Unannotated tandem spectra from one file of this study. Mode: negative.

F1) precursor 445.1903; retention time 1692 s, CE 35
strong (>30%): 366.155 385.169 415.179
medium (5-30%): 297.827 299.824 308.857 309.857 334.129 355.761 355.835 357.851 376.783 376.843 377.800 377.856 386.172 398.783 399.783 401.841 414.166 416.183 427.180

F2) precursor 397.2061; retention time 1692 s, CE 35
strong (>30%): 328.903
medium (5-30%): 187.006 192.929 260.916 328.829 328.879 329.799 329.836 329.903 339.199 340.849 350.885 353.763 353.796 361.998
weak (<5%): 329.881

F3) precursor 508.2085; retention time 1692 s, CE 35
strong (>30%): 418.212 463.210
medium (5-30%): 333.007 418.741 419.215 428.241 436.751 439.812 440.888 464.212
weak (<5%): 294.887 304.914 362.783 371.840 371.900 372.901 440.817 461.792

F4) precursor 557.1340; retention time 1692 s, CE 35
strong (>30%): 381.101 477.176
medium (5-30%): 382.104 478.179 488.770 489.828
weak (<5%): 254.981 420.840 512.184

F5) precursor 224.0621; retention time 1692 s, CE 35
strong (>30%): 96.961
medium (5-30%): 133.904
weak (<5%): 98.954 197.063

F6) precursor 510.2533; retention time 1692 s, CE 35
strong (>30%): 430.295
medium (5-30%): 420.209 431.299 465.207
weak (<5%): 334.169 412.285 419.214 421.211 441.808 466.209 466.262 466.874

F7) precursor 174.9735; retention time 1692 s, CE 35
strong (>30%): 130.893

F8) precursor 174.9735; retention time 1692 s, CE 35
strong (>30%): 130.929

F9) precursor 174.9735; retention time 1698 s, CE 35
strong (>30%): 130.853
weak (<5%): 146.964

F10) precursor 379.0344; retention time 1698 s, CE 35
strong (>30%): 203.001
medium (5-30%): 204.005 299.077
weak (<5%): 123.045 254.981 290.798 310.855 334.788 335.830

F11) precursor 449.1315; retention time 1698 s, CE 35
strong (>30%): 351.163
medium (5-30%): 352.166 369.174 381.800 405.798
weak (<5%): 272.989 304.914 312.855 370.177 402.808 404.316 405.723 430.803

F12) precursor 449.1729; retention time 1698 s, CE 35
strong (>30%): 351.195
medium (5-30%): 312.884 352.199 369.208
weak (<5%): 304.942 370.211 380.879 402.845 403.841 430.843

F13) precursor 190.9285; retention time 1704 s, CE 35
strong (>30%): 146.915 146.920

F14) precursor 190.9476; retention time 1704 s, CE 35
strong (>30%): 146.935

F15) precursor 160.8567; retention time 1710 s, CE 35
strong (>30%): 125.884 131.047 141.881
medium (5-30%): 59.019 71.020 73.036 74.031 80.972 85.037 89.032 97.038 99.053 101.033 116.046 116.061 123.889 128.912 143.047 143.878
weak (<5%): 113.034 132.993 142.063

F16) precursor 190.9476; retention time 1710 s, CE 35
strong (>30%): 146.908

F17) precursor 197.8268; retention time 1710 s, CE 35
strong (>30%): 135.915 162.854
medium (5-30%): 91.921 127.063 140.060 151.075 152.909 152.968 153.106 153.914 154.040 154.077 160.857 169.089 180.029
weak (<5%): 72.052 135.094 153.926 170.958

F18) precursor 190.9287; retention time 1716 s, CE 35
strong (>30%): 146.901
weak (<5%): 147.912

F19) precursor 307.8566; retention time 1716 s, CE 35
strong (>30%): 263.876
medium (5-30%): 264.861
weak (<5%): 217.855 217.868 219.870 235.865 235.880 262.851 262.868 280.861 280.880

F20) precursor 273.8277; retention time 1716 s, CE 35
strong (>30%): 179.876

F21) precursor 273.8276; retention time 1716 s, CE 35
strong (>30%): 179.840

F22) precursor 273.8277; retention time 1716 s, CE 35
strong (>30%): 179.819

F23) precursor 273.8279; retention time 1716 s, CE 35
strong (>30%): 179.850

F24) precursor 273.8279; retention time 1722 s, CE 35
strong (>30%): 179.863

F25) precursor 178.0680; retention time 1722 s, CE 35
strong (>30%): 134.074
weak (<5%): 135.001 135.077

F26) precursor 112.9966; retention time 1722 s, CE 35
strong (>30%): 69.003
medium (5-30%): 85.038

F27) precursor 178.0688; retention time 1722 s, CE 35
strong (>30%): 134.041

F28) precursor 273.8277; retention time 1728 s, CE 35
strong (>30%): 179.803

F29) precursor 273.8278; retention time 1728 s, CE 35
strong (>30%): 179.792

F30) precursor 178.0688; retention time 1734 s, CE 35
strong (>30%): 134.007

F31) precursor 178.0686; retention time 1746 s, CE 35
strong (>30%): 133.958

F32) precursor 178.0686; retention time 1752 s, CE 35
strong (>30%): 133.968

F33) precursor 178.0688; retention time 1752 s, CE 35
strong (>30%): 133.973
weak (<5%): 135.007

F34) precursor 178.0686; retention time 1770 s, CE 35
strong (>30%): 134.062
weak (<5%): 134.947

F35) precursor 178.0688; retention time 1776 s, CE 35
strong (>30%): 134.026
weak (<5%): 134.955

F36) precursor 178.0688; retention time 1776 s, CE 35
strong (>30%): 133.999
weak (<5%): 134.931 135.000

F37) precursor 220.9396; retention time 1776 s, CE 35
strong (>30%): 148.954
weak (<5%): 149.953 177.912

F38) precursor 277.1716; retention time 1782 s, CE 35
strong (>30%): 127.125 134.050 233.177 234.008
medium (5-30%): 107.060 121.041 135.058 147.023 174.973 183.852 205.179 231.893 234.180 248.947 264.922
weak (<5%): 201.977 231.991 233.140 260.013

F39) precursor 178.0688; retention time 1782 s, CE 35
strong (>30%): 134.112
weak (<5%): 135.078

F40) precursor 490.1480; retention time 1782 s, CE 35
strong (>30%): 421.841 490.146
medium (5-30%): 391.765 392.776 409.738 422.723 422.801 422.843 445.838 446.714 455.178
weak (<5%): 370.784 389.769 399.773 416.781 417.785 418.780 453.181 454.185

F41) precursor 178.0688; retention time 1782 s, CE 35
strong (>30%): 133.984

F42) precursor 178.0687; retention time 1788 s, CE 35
strong (>30%): 134.036
